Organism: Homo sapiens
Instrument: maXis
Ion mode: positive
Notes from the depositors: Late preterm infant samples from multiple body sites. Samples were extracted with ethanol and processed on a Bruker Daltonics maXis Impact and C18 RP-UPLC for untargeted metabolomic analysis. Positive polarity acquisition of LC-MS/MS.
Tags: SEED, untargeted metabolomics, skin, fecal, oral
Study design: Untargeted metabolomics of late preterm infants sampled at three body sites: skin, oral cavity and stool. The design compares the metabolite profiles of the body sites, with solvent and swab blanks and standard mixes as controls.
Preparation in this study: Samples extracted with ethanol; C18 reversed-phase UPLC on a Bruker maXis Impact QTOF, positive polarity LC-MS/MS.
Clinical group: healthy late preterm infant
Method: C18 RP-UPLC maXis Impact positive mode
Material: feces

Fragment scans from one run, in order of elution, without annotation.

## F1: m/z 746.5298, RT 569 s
115.0754,34%
117.0913,52%
157.1222,26%
175.1343,51%
184.0750,100%
389.2533,42%
447.2923,49%
505.3327,36%
563.3756,27%
621.4213,27%

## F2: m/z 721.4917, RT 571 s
184.0746,36%
380.2484,25%
409.2721,20%
438.2896,25%
447.2963,16%
496.3336,16%
538.5191,25%
577.5239,32%
578.5261,20%
721.4871,100%

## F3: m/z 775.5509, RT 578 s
117.0904,37%
157.1229,19%
175.1348,38%
184.0749,100%
233.1768,26%
389.2547,24%
447.2943,35%
505.3384,33%
563.3767,21%
679.4631,22%

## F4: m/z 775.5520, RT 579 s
117.0919,32%
175.1348,30%
184.0750,100%
233.1768,22%
389.2509,28%
447.2942,36%
505.3371,32%
563.3743,24%
621.4194,23%
679.4582,19%

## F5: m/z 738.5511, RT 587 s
175.1352,1%
184.0747,11%
185.0793,2%
422.2332,1%
735.4543,1%
735.5101,3%
735.5703,1%
736.4249,1%
736.5336,1%
738.5494,100%

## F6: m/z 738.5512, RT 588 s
117.0924,2%
175.1359,2%
184.0745,8%
185.0771,2%
325.2702,1%
421.3517,1%
438.2888,1%
735.5026,7%
736.5002,2%
738.5500,100%

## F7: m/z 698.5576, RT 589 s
184.0755,39%
252.2696,25%
264.2716,100%
265.2761,21%
282.2828,31%
518.4955,25%
680.6552,23%
695.5430,63%
696.5514,40%
698.5609,34%

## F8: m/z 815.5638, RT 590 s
175.1348,5%
184.0744,9%
389.2524,7%
447.2949,9%
505.3359,5%
563.3748,6%
621.4211,7%
634.5800,6%
737.5030,5%
815.5650,100%

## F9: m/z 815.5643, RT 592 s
117.0909,5%
184.0739,5%
389.2523,6%
447.2955,7%
505.3355,6%
563.3770,6%
634.5768,8%
652.5952,6%
679.4551,5%
815.5645,100%

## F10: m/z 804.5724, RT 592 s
117.0913,100%
175.1339,98%
233.1758,59%
389.2532,78%
447.2931,79%
505.3344,82%
563.3784,85%
621.4172,56%
679.4631,59%
737.5038,61%

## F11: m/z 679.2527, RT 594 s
337.1060,48%
338.1108,8%
365.1373,100%
366.1410,23%
367.1476,3%
677.4783,5%
677.5696,3%

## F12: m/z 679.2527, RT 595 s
337.1068,54%
338.1086,9%
365.1378,100%
366.1399,24%
367.1440,3%
677.4539,3%
677.4948,5%
677.5731,4%

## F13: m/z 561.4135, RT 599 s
236.2409,2%
262.2584,2%
275.1262,3%
276.1315,1%
279.1600,2%
282.2786,3%
310.3142,2%
559.4013,3%
559.5179,1%
561.4137,100%

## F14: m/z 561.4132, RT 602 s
193.1277,3%
236.2406,4%
262.2548,24%
263.2571,4%
264.2653,4%
275.1262,8%
280.2658,5%
310.3120,5%
559.3915,6%
561.4122,100%

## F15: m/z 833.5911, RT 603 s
115.0762,48%
117.0911,100%
157.1251,44%
175.1343,99%
233.1772,45%
389.2496,51%
447.2938,65%
505.3375,48%
563.3768,52%
621.4216,44%

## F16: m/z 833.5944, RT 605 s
115.0752,53%
117.0917,100%
175.1334,73%
233.1757,45%
389.2521,54%
447.2939,47%
505.3369,43%
563.3817,46%
621.4218,43%
679.4598,53%

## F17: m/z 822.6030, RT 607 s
87.0445,37%
99.0803,30%
108.0860,74%
115.0768,42%
117.0923,80%
137.1089,51%
157.1234,49%
166.1273,16%
175.1346,100%
233.1763,57%

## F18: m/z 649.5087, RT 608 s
262.2558,50%
264.2696,71%
265.2725,19%
266.2836,17%
280.2639,17%
284.2943,29%
337.1060,100%
339.2903,37%
632.6365,44%
647.4778,22%

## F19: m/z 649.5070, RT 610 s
262.2549,72%
263.2573,21%
264.2711,87%
265.2705,21%
266.2855,26%
284.2957,34%
337.1054,100%
339.2914,42%
632.6346,50%
633.6394,28%

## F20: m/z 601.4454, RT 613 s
95.0847,5%
135.1169,4%
265.2538,4%
315.1599,7%
317.1740,100%
318.1770,19%
319.1884,15%
411.3630,17%
412.3678,5%
601.4468,39%

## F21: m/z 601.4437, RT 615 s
135.1168,8%
262.2522,10%
265.2530,14%
317.1737,100%
318.1776,17%
319.1899,87%
320.1920,15%
411.3656,22%
412.3665,9%
601.4459,37%

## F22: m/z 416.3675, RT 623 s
123.0794,4%
149.0964,3%
150.0685,19%
151.0764,100%
152.0824,16%
163.0758,3%
164.0822,5%
177.0922,6%
191.1080,20%
416.3672,24%

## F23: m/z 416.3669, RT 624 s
97.1012,3%
123.0834,5%
150.0697,20%
151.0764,100%
152.0813,13%
173.0956,3%
177.0912,6%
191.1087,17%
205.1237,3%
416.3673,32%

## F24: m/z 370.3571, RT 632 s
105.0705,20%
107.0874,17%
109.1020,37%
119.0865,23%
133.1023,24%
135.1164,25%
147.1182,100%
149.1321,18%
161.1340,49%
175.1495,16%

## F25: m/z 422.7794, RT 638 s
79.0546,5%
95.0849,6%
134.9847,14%
147.1170,8%
149.1324,8%
152.9970,35%
162.9804,33%
180.9910,100%
199.0017,12%
421.2335,13%

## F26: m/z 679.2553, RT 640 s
85.0312,3%
337.1066,56%
338.1116,11%
339.1110,3%
365.1364,100%
366.1411,28%
677.4645,5%
677.5323,16%

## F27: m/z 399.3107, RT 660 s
81.0708,7%
88.0753,5%
119.0851,6%
147.1167,13%
175.1537,7%
396.4225,100%
397.2929,5%
397.3824,8%
397.4261,33%
399.3098,98%

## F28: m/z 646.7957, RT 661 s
117.0915,24%
155.0796,36%
175.0750,23%
203.0947,23%
232.1175,32%
249.0640,23%
261.1385,22%
337.1038,100%
447.2884,25%
505.3416,22%

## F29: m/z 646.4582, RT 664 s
233.1754,51%
255.2332,63%
311.2961,54%
337.1064,96%
389.2520,81%
447.2911,100%
496.3282,67%
505.3336,62%
563.3839,62%
621.4181,73%

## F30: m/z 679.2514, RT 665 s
337.1063,50%
338.1080,12%
365.1359,100%
366.1403,30%
367.1493,2%
662.6082,5%
676.5103,3%
677.4742,3%
677.5585,3%
